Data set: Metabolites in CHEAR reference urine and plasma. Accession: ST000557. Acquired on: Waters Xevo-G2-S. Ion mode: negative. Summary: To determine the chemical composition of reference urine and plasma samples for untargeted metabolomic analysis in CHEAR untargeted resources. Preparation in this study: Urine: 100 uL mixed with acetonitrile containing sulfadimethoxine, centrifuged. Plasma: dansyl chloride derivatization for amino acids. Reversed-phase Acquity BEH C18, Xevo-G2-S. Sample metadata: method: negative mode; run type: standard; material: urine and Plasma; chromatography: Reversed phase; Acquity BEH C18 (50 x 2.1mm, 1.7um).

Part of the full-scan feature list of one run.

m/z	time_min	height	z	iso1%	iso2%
336.996	0.69	9.3e3	-	-	-
324.993	0.69	9.3e3	-	-	-
555.008	0.69	8.5e3	-	-	-
256.986	0.69	8.1e3	-	-	-
373.020	0.69	7.7e3	-	-	-
619.021	0.69	7.7e3	-	-	-
259.007	0.69	7.5e3	-	-	-
487.004	0.69	6.8e3	-	-	-
360.987	0.69	6.4e3	-	-	-
529.028	0.69	5.3e3	-	-	-
509.021	0.69	4.9e3	-	-	-
791.016	0.69	4.9e3	-	-	-
565.000	0.69	4.7e3	-	-	-
286.977	0.69	4.4e3	-	-	-
855.029	0.69	4.4e3	-	-	-
331.008	0.69	4.3e3	-	-	-
923.053	0.69	4.1e3	-	-	-
206.989	0.69	4.1e3	-	-	-
246.982	0.69	4.0e3	-	-	-
356.998	0.71	1.7e4	-	-	-
391.003	0.71	1.6e4	-	-	-
259.002	0.71	1.5e4	-	-	-
300.997	0.71	1.4e4	-	-	-
401.004	0.71	1.4e4	-	-	-
418.994	0.71	1.3e4	-	-	-
601.027	0.71	1.2e4	-	-	-
264.995	0.71	1.2e4	-	-	-
469.023	0.71	1.2e4	-	-	-
537.012	0.71	1.1e4	-	-	-
281.002	0.71	1.1e4	-	-	-
410.997	0.71	1.1e4	-	-	-
373.011	0.71	1.1e4	-	-	-
298.998	0.71	1.1e4	-	-	-
407.003	0.71	1.1e4	-	-	-
597.027	0.71	1.1e4	-	-	-
398.994	0.71	1.0e4	-	-	-
307.006	0.71	9.6e3	-	-	-
355.006	0.71	9.1e3	-	-	-
371.001	0.71	9.0e3	-	-	-
523.003	0.71	8.9e3	-	-	-
318.981	0.71	8.6e3	-	-	-
649.029	0.71	8.6e3	-	-	-
483.018	0.71	8.5e3	-	-	-
563.022	0.71	8.3e3	-	-	-
421.019	0.71	8.2e3	-	-	-
787.040	0.71	8.1e3	-	-	-
445.002	0.71	8.0e3	-	-	-
435.014	0.71	7.9e3	-	-	-
295.002	0.71	7.9e3	-	-	-
316.987	0.71	7.7e3	-	-	-
415.009	0.71	7.7e3	-	-	-
405.007	0.71	7.7e3	-	-	-
266.987	0.71	7.6e3	-	-	-
346.996	0.71	7.5e3	-	-	-
262.991	0.71	7.4e3	-	-	-
317.006	0.71	7.4e3	-	-	-
531.006	0.71	7.2e3	-	-	-
328.989	0.71	7.1e3	-	-	-
611.026	0.71	7.1e3	-	-	-
533.002	0.71	7.0e3	-	-	-
503.002	0.71	7.0e3	-	-	-
697.016	0.71	6.9e3	-	-	-
565.040	0.71	6.9e3	-	-	-
939.061	0.71	6.9e3	-	-	-
381.003	0.71	6.9e3	-	-	-
505.001	0.71	6.8e3	-	-	-
533.028	0.71	6.7e3	-	-	-
257.004	0.71	6.7e3	-	-	-
643.020	0.71	6.6e3	-	-	-
396.997	0.71	6.5e3	-	-	-
209.007	0.71	6.4e3	-	-	-
857.056	0.71	6.4e3	-	-	-
731.046	0.71	6.3e3	-	-	-
525.010	0.71	6.3e3	-	-	-
569.030	0.71	6.3e3	-	-	-
551.034	0.71	6.2e3	-	-	-
484.994	0.71	6.0e3	-	-	-
437.029	0.71	5.9e3	-	-	-
247.001	0.71	5.9e3	-	-	-
677.039	0.71	5.9e3	-	-	-
681.030	0.71	5.9e3	-	-	-
288.990	0.71	5.7e3	-	-	-
671.023	0.71	5.7e3	-	-	-
521.022	0.71	5.6e3	-	-	-
378.983	0.71	5.6e3	-	-	-
585.028	0.71	5.6e3	-	-	-
419.020	0.71	5.6e3	-	-	-
405.029	0.71	5.6e3	-	-	-
241.010	0.71	5.5e3	-	-	-
561.031	0.71	5.5e3	-	-	-
482.996	0.71	5.5e3	-	-	-
807.019	0.71	5.5e3	-	-	-
759.036	0.71	5.4e3	-	-	-
581.016	0.71	5.3e3	-	-	-
843.043	0.71	5.3e3	-	-	-
519.001	0.71	5.2e3	-	-	-
515.003	0.71	5.2e3	-	-	-
350.982	0.71	5.2e3	-	-	-
777.036	0.71	5.2e3	-	-	-
329.011	0.71	5.1e3	-	-	-
485.021	0.71	5.1e3	-	-	-
434.985	0.71	5.1e3	-	-	-
425.015	0.71	5.1e3	-	-	-
515.028	0.71	5.1e3	-	-	-
797.042	0.71	5.0e3	-	-	-
669.007	0.71	4.9e3	-	-	-
583.030	0.71	4.8e3	-	-	-
458.992	0.71	4.8e3	-	-	-
627.044	0.71	4.8e3	-	-	-
513.033	0.71	4.8e3	-	-	-
463.011	0.71	4.8e3	-	-	-
511.012	0.71	4.7e3	-	-	-
603.006	0.71	4.7e3	-	-	-
673.041	0.71	4.7e3	-	-	-
653.033	0.71	4.7e3	-	-	-
506.997	0.71	4.7e3	-	-	-
579.038	0.71	4.6e3	-	-	-
679.018	0.71	4.6e3	-	-	-
955.066	0.71	4.6e3	-	-	-
365.018	0.71	4.5e3	-	-	-
711.021	0.71	4.5e3	-	-	-
404.986	0.71	4.4e3	-	-	-
631.040	0.71	4.4e3	-	-	-
620.999	0.71	4.4e3	-	-	-
621.038	0.71	4.4e3	-	-	-
584.996	0.71	4.3e3	-	-	-
507.022	0.71	4.2e3	-	-	-
675.050	0.71	4.2e3	-	-	-
663.005	0.71	4.2e3	-	-	-
399.018	0.71	4.2e3	-	-	-
785.044	0.71	4.1e3	-	-	-
765.035	0.71	4.1e3	-	-	-
631.010	0.71	4.1e3	-	-	-
477.003	0.71	4.0e3	-	-	-
598.998	0.71	4.0e3	-	-	-
623.029	0.71	4.0e3	-	-	-
645.038	0.71	3.9e3	-	-	-
562.996	0.71	3.9e3	-	-	-
406.980	0.71	3.9e3	-	-	-
713.042	0.71	3.9e3	-	-	-
775.019	0.71	3.8e3	-	-	-
701.034	0.71	3.8e3	-	-	-
250.995	0.72	1.5e4	-	-	-
268.990	0.72	1.5e4	-	-	-
439.003	0.72	1.3e4	-	-	-
359.000	0.72	1.2e4	-	-	-
374.996	0.72	9.9e3	-	-	-
290.995	0.72	8.5e3	-	-	-
545.023	0.72	8.4e3	-	-	-
376.988	0.72	8.1e3	-	-	-
659.033	0.72	7.9e3	-	-	-
669.025	0.72	7.8e3	-	-	-
519.022	0.72	7.7e3	-	-	-
314.994	0.72	7.7e3	-	-	-
491.000	0.72	7.6e3	-	-	-
569.014	0.72	7.5e3	-	-	-
379.005	0.72	7.5e3	-	-	-
310.996	0.72	7.4e3	-	-	-
599.025	0.72	7.3e3	-	-	-
715.024	0.72	7.3e3	-	-	-
386.992	0.72	7.2e3	-	-	-
430.988	0.72	6.9e3	-	-	-
629.011	0.72	6.9e3	-	-	-
367.002	0.72	6.9e3	-	-	-
364.998	0.72	6.8e3	-	-	-
817.039	0.72	6.7e3	-	-	-
703.033	0.72	6.5e3	-	-	-
302.988	0.72	6.5e3	-	-	-
520.996	0.72	6.4e3	-	-	-
903.046	0.72	6.4e3	-	-	-
350.989	0.72	6.4e3	-	-	-
607.020	0.72	6.4e3	-	-	-
633.024	0.72	6.1e3	-	-	-
224.997	0.72	6.0e3	-	-	-
230.990	0.72	5.8e3	-	-	-
651.023	0.72	5.8e3	-	-	-
489.012	0.72	5.7e3	-	-	-
552.996	0.72	5.7e3	-	-	-
260.995	0.72	5.7e3	-	-	-
487.027	0.72	5.6e3	-	-	-
595.006	0.72	5.5e3	-	-	-
645.019	0.72	5.5e3	-	-	-
675.020	0.72	5.4e3	-	-	-
789.042	0.72	5.4e3	-	-	-
278.995	0.72	5.4e3	-	-	-
517.012	0.72	5.2e3	-	-	-
613.028	0.72	5.1e3	-	-	-
344.983	0.72	5.1e3	-	-	-
426.989	0.72	5.1e3	-	-	-
495.020	0.72	5.0e3	-	-	-
741.038	0.72	5.0e3	-	-	-
325.010	0.72	5.0e3	-	-	-
383.002	0.72	5.0e3	-	-	-
348.988	0.72	4.9e3	-	-	-
387.018	0.72	4.8e3	-	-	-
625.025	0.72	4.8e3	-	-	-
653.005	0.72	4.7e3	-	-	-
893.031	0.72	4.7e3	-	-	-
725.034	0.72	4.7e3	-	-	-
739.054	0.72	4.7e3	-	-	-
823.062	0.72	4.7e3	-	-	-
448.999	0.72	4.7e3	-	-	-
465.021	0.72	4.5e3	-	-	-
388.987	0.72	4.4e3	-	-	-
733.031	0.72	4.4e3	-	-	-
721.027	0.72	4.4e3	-	-	-
691.011	0.72	4.3e3	-	-	-
697.034	0.72	4.2e3	-	-	-
537.035	0.72	4.1e3	-	-	-
469.012	0.72	4.0e3	-	-	-
414.982	0.72	4.0e3	-	-	-
483.027	0.72	3.9e3	-	-	-
755.046	0.72	3.9e3	-	-	-
737.020	0.72	3.9e3	-	-	-
587.033	0.72	3.9e3	-	-	-
549.014	0.72	3.9e3	-	-	-
707.031	0.72	3.8e3	-	-	-
242.989	0.74	1.6e4	-	-	-
308.998	0.74	1.5e4	-	-	-
218.990	0.74	1.5e4	-	-	-
326.991	0.74	1.2e4	-	-	-
180.991	0.74	1.2e4	-	-	-
196.986	0.74	1.0e4	-	-	-
292.988	0.74	1.0e4	-	-	-
274.998	0.74	9.4e3	-	-	-
192.991	0.74	8.0e3	-	-	-
322.983	0.74	6.5e3	-	-	-
240.998	0.74	5.9e3	-	-	-
409.008	0.74	5.9e3	-	-	-
352.993	0.74	5.7e3	-	-	-
468.995	0.74	5.6e3	-	-	-
340.995	0.74	5.2e3	-	-	-
170.989	0.74	4.7e3	-	-	-
135.972	0.76	3.1e4	-	-	-
194.991	0.76	1.2e4	-	-	-
226.996	0.76	1.1e4	-	-	-
116.929	0.78	9.1e3	-	-	-
246.953	0.81	8.0e3	-	-	-
228.984	0.91	8.5e3	-	-	-
230.984	0.93	4.3e3	-	-	-
228.979	1.02	5.3e3	-	-	-
246.951	1.05	8.0e3	-	-	-
201.113	1.58	6.9e3	-	-	-
306.991	1.60	4.3e3	-	-	-
298.992	1.62	4.4e3	-	-	-
430.992	1.62	3.9e3	-	-	-
308.999	1.64	5.7e3	-	-	-
392.995	1.64	4.1e3	-	-	-
434.999	1.65	4.6e3	-	-	-
663.010	1.65	4.1e3	-	-	-
432.997	1.65	4.0e3	-	-	-
278.991	1.67	5.8e3	-	-	-
353.003	1.67	5.1e3	-	-	-
401.005	1.67	4.7e3	-	-	-
451.004	1.67	4.2e3	-	-	-
365.002	1.67	4.0e3	-	-	-
597.013	1.69	5.6e3	-	-	-
537.011	1.69	5.5e3	-	-	-
452.998	1.69	5.5e3	-	-	-
615.011	1.69	5.0e3	-	-	-
729.017	1.69	4.9e3	-	-	-
236.979	1.69	4.8e3	-	-	-
206.988	1.69	4.6e3	-	-	-
316.996	1.69	4.5e3	-	-	-
651.005	1.69	4.5e3	-	-	-
787.031	1.69	4.4e3	-	-	-
272.998	1.69	4.2e3	-	-	-
416.997	1.69	4.1e3	-	-	-
715.016	1.69	4.0e3	-	-	-
355.020	1.69	3.9e3	-	-	-
395.008	1.69	3.9e3	-	-	-
218.988	1.70	1.1e4	-	-	-
250.994	1.70	8.4e3	-	-	-
374.991	1.70	8.1e3	-	-	-
440.996	1.70	7.9e3	-	-	-
391.006	1.70	6.4e3	-	-	-
455.002	1.70	6.3e3	-	-	-
323.009	1.70	6.1e3	-	-	-
447.000	1.70	5.1e3	-	-	-
342.982	1.70	4.9e3	-	-	-
291.013	1.70	4.6e3	-	-	-
503.009	1.70	4.4e3	-	-	-
577.011	1.70	4.2e3	-	-	-
457.008	1.70	4.0e3	-	-	-
490.987	1.70	4.0e3	-	-	-
423.000	1.72	6.9e3	-	-	-
336.980	1.72	6.2e3	-	-	-
319.005	1.72	6.1e3	-	-	-
465.013	1.72	6.0e3	-	-	-
350.989	1.72	5.6e3	-	-	-
376.981	1.72	5.1e3	-	-	-
435.008	1.72	5.0e3	-	-	-
379.001	1.72	4.9e3	-	-	-
348.992	1.72	4.8e3	-	-	-
282.998	1.72	4.7e3	-	-	-
515.014	1.72	4.1e3	-	-	-
671.021	1.72	4.1e3	-	-	-
761.012	1.72	4.0e3	-	-	-
326.989	1.74	1.2e4	-	-	-
324.994	1.74	9.8e3	-	-	-
341.005	1.74	9.1e3	-	-	-
200.998	1.74	7.1e3	-	-	-
202.994	1.74	6.4e3	-	-	-
292.987	1.74	6.4e3	-	-	-
302.989	1.74	6.0e3	-	-	-
505.005	1.74	5.9e3	-	-	-
531.000	1.74	5.3e3	-	-	-
236.992	1.74	5.3e3	-	-	-
412.995	1.74	5.3e3	-	-	-
386.994	1.74	5.0e3	-	-	-
428.993	1.74	4.6e3	-	-	-
468.997	1.74	4.5e3	-	-	-
257.004	1.74	4.2e3	-	-	-
400.987	1.74	4.2e3	-	-	-
294.998	1.74	4.2e3	-	-	-
473.011	1.74	4.2e3	-	-	-
197.045	1.75	3.3e4	1	9	-
242.988	1.75	1.0e4	-	-	-
230.987	1.75	8.3e3	-	-	-
373.005	1.75	7.1e3	-	-	-
137.024	1.75	6.7e3	-	-	-
296.997	1.75	6.2e3	-	-	-
467.001	1.75	6.2e3	-	-	-
382.995	1.75	5.6e3	-	-	-
208.984	1.75	5.6e3	-	-	-
304.983	1.75	5.3e3	-	-	-
280.978	1.75	5.1e3	-	-	-
357.007	1.75	5.1e3	-	-	-
260.996	1.75	5.0e3	-	-	-
464.995	1.75	4.7e3	-	-	-
482.998	1.75	4.6e3	-	-	-
367.002	1.75	4.4e3	-	-	-
178.993	1.75	4.2e3	-	-	-
417.011	1.75	4.1e3	-	-	-
446.990	1.75	4.0e3	-	-	-
258.979	1.75	3.9e3	-	-	-
637.004	1.75	3.9e3	-	-	-
318.992	1.77	1.1e4	-	-	-
338.991	1.77	7.3e3	-	-	-
240.991	1.77	7.3e3	-	-	-
266.992	1.77	6.5e3	-	-	-
196.984	1.77	6.3e3	-	-	-
228.991	1.77	6.1e3	-	-	-
224.996	1.77	6.1e3	-	-	-
223.000	1.77	5.5e3	-	-	-
554.999	1.77	5.5e3	-	-	-
135.971	1.79	2.5e4	-	-	-
276.993	1.79	1.3e4	-	-	-
226.994	1.79	1.1e4	-	-	-
180.990	1.79	9.7e3	-	-	-
192.990	1.79	7.8e3	-	-	-
360.994	1.79	6.2e3	-	-	-
370.995	1.79	5.7e3	-	-	-
563.006	1.79	5.2e3	-	-	-
407.003	1.79	4.1e3	-	-	-
335.008	1.79	4.0e3	-	-	-
194.989	1.80	1.3e4	-	-	-
308.992	1.80	9.7e3	-	-	-
130.992	1.80	9.4e3	-	-	-
333.002	1.80	6.6e3	-	-	-
344.987	1.80	6.0e3	-	-	-
170.987	1.80	5.5e3	-	-	-
709.018	1.80	5.3e3	-	-	-
168.991	1.80	5.0e3	-	-	-
569.001	1.80	5.0e3	-	-	-
491.002	1.80	4.3e3	-	-	-
398.985	1.80	4.0e3	-	-	-
475.009	1.80	3.9e3	-	-	-
510.996	1.80	3.9e3	-	-	-
312.991	1.82	6.7e3	-	-	-
176.998	1.82	5.3e3	-	-	-
551.026	1.82	5.2e3	-	-	-
373.013	1.82	5.2e3	-	-	-
599.009	1.82	4.7e3	-	-	-
533.017	1.82	4.4e3	-	-	-
376.999	1.82	4.3e3	-	-	-
354.982	1.82	4.2e3	-	-	-
246.981	1.82	3.9e3	-	-	-
439.010	1.82	3.9e3	-	-	-
813.021	1.82	3.9e3	-	-	-
128.928	1.84	5.4e3	-	-	-
486.993	1.84	5.3e3	-	-	-
433.010	1.84	5.2e3	-	-	-
587.013	1.84	4.6e3	-	-	-
269.003	1.84	4.4e3	-	-	-
565.016	1.84	4.3e3	-	-	-
733.018	1.84	3.9e3	-	-	-
294.984	1.86	6.4e3	-	-	-
320.996	1.86	5.2e3	-	-	-
351.008	1.86	4.5e3	-	-	-
380.985	1.86	4.2e3	-	-	-
699.029	1.86	4.1e3	-	-	-
406.983	1.86	3.9e3	-	-	-
308.983	1.86	3.8e3	-	-	-
358.993	1.87	7.7e3	-	-	-
405.003	1.87	7.0e3	-	-	-
619.014	1.87	5.2e3	-	-	-
611.009	1.87	4.8e3	-	-	-
601.003	1.87	4.4e3	-	-	-
318.983	1.89	7.4e3	-	-	-
